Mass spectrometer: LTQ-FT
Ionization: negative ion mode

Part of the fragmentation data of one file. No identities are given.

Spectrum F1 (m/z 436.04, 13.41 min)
**large (over 25%)** 372.15
**small (up to 5%)** 259.13

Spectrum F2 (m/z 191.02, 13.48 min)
**large (over 25%)** 110.86
**medium (5 to 25%)** 172.84

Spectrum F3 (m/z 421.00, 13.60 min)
**large (over 25%)** 190.97

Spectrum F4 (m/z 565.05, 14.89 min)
**large (over 25%)** 323.04
**small (up to 5%)** 211.07 / 403.11

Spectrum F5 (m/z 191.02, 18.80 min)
**large (over 25%)** 110.90
**medium (5 to 25%)** 172.91

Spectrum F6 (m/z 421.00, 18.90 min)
**large (over 25%)** 191.05
**medium (5 to 25%)** 403.01

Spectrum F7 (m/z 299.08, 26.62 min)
**large (over 25%)** 136.92
**small (up to 5%)** 92.93

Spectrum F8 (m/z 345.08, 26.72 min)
**large (over 25%)** 299.15
**small (up to 5%)** 137.04

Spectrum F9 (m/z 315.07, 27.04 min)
**large (over 25%)** 151.97 / 152.94
**medium (5 to 25%)** 107.90 / 108.99 / 151.08 / 162.96 / 165.05 / 225.13
**small (up to 5%)** 195.07 / 206.98

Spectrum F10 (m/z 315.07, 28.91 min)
**large (over 25%)** 151.94 / 152.95
**medium (5 to 25%)** 107.92 / 108.92 / 151.10 / 163.05 / 165.01 / 225.16
**small (up to 5%)** 181.11 / 195.11 / 207.01

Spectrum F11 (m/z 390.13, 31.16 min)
**large (over 25%)** 306.10
**small (up to 5%)** 272.17 / 288.15

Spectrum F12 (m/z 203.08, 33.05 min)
**large (over 25%)** 115.94 / 159.01
**medium (5 to 25%)** 142.09 / 186.04

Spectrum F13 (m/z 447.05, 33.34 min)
**large (over 25%)** 259.08 / 275.02 / 291.07
**medium (5 to 25%)** 171.98 / 205.00 / 251.05 / 254.13 / 260.12 / 269.11 / 276.08 / 367.09
**small (up to 5%)** 138.88 / 194.98 / 205.95 / 226.99 / 241.12 / 368.09

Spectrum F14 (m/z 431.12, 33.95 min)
**large (over 25%)** 136.90
**medium (5 to 25%)** 137.98
**small (up to 5%)** 269.16

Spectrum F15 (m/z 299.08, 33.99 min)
**large (over 25%)** 136.93

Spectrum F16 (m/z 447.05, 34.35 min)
**large (over 25%)** 259.07 / 275.07 / 291.09
**medium (5 to 25%)** 138.95 / 195.05 / 205.00 / 227.14 / 251.10 / 254.04 / 255.96 / 269.11 / 367.13
**small (up to 5%)** 241.18

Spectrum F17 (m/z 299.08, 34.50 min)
**large (over 25%)** 136.95

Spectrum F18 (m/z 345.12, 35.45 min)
**large (over 25%)** 299.19

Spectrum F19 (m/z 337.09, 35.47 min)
**large (over 25%)** 162.96
**medium (5 to 25%)** 191.05
**small (up to 5%)** 118.99 / 173.03

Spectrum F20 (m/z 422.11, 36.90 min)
**large (over 25%)** 272.20 / 338.13
**medium (5 to 25%)** 258.99 / 277.22 / 304.16
**small (up to 5%)** 275.04

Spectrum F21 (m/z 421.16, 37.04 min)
**large (over 25%)** 277.12
**small (up to 5%)** 259.05

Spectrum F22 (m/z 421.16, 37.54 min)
**large (over 25%)** 277.15
**small (up to 5%)** 319.18

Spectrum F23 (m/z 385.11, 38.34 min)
**large (over 25%)** 205.05 / 223.06 / 247.02
**medium (5 to 25%)** 265.14 / 295.12 / 325.23
**small (up to 5%)** 164.08 / 190.03

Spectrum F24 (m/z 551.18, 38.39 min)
**large (over 25%)** 389.10
**medium (5 to 25%)** 193.12 / 341.26

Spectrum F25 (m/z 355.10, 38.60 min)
**large (over 25%)** 175.04 / 193.01 / 217.07
**medium (5 to 25%)** 235.05 / 265.17 / 295.15
**small (up to 5%)** 134.05

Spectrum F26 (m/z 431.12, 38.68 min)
**large (over 25%)** 385.15
**medium (5 to 25%)** 223.07
**small (up to 5%)** 161.06

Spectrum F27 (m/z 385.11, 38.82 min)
**large (over 25%)** 204.99 / 223.06 / 247.05
**medium (5 to 25%)** 189.96 / 265.08 / 325.19
**small (up to 5%)** 164.07 / 295.11

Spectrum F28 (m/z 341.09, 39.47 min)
**large (over 25%)** 136.93

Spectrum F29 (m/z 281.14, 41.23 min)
**large (over 25%)** 237.14
**medium (5 to 25%)** 122.99 / 171.16 / 207.17 / 219.09
**small (up to 5%)** 189.13 / 201.13

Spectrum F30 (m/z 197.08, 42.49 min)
**large (over 25%)** 153.00
**small (up to 5%)** 179.07

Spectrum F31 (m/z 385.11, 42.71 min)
**large (over 25%)** 267.08
**medium (5 to 25%)** 249.14

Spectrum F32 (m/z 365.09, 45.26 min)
**large (over 25%)** 201.01 / 202.01 / 203.12 / 213.05 / 245.04 / 275.08
**medium (5 to 25%)** 157.02 / 159.11 / 171.04 / 227.04 / 231.01
**small (up to 5%)** 158.17 / 173.01 / 185.02 / 195.10 / 215.09 / 243.17 / 269.07

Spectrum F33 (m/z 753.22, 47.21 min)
**large (over 25%)** 529.22
**medium (5 to 25%)** 289.22
**small (up to 5%)** 223.11

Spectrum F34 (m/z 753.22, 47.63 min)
**large (over 25%)** 529.20
**medium (5 to 25%)** 289.18
**small (up to 5%)** 223.09

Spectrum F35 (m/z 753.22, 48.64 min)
**large (over 25%)** 529.22
**medium (5 to 25%)** 289.19
**small (up to 5%)** 223.18

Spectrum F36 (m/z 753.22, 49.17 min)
**large (over 25%)** 529.21

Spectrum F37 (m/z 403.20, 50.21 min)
**large (over 25%)** 343.24 / 361.25

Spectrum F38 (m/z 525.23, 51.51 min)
**large (over 25%)** 363.25

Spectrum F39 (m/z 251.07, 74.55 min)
**large (over 25%)** 251.08
**medium (5 to 25%)** 207.11 / 209.17 / 223.14
**small (up to 5%)** 150.85 / 165.10 / 174.01 / 177.07 / 180.03 / 181.28 / 182.91 / 193.16 / 195.16 / 206.00 / 208.06 / 214.87 / 222.02 / 233.13

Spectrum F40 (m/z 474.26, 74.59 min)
**large (over 25%)** 277.26

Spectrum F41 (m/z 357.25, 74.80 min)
**large (over 25%)** 339.24
**medium (5 to 25%)** 285.37 / 323.35 / 341.27
**small (up to 5%)** 151.04

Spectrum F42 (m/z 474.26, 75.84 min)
**large (over 25%)** 277.28

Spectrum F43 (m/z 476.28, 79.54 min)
**large (over 25%)** 279.27

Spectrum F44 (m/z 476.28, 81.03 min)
**large (over 25%)** 279.26

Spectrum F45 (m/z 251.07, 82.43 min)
**large (over 25%)** 195.17 / 209.29 / 223.12 / 233.18 / 251.07
**medium (5 to 25%)** 82.86 / 96.99 / 111.04 / 151.00 / 207.53 / 214.87 / 230.95
**small (up to 5%)** 123.09 / 152.87 / 173.90 / 181.01 / 183.23 / 187.22 / 188.08 / 189.23 / 192.24 / 194.30 / 205.28 / 206.12 / 217.06 / 235.21

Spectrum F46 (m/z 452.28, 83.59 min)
**large (over 25%)** 255.28

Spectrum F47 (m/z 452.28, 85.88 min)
**large (over 25%)** 255.25

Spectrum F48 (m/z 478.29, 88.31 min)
**large (over 25%)** 281.26

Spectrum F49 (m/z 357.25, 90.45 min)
**large (over 25%)** 339.25
**medium (5 to 25%)** 229.23 / 271.32 / 285.22 / 299.30 / 323.26 / 341.27
**small (up to 5%)** 184.98 / 186.75 / 201.00 / 211.14 / 269.30 / 273.21 / 283.23 / 313.26 / 315.41

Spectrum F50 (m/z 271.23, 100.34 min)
**large (over 25%)** 225.22
**small (up to 5%)** 253.21
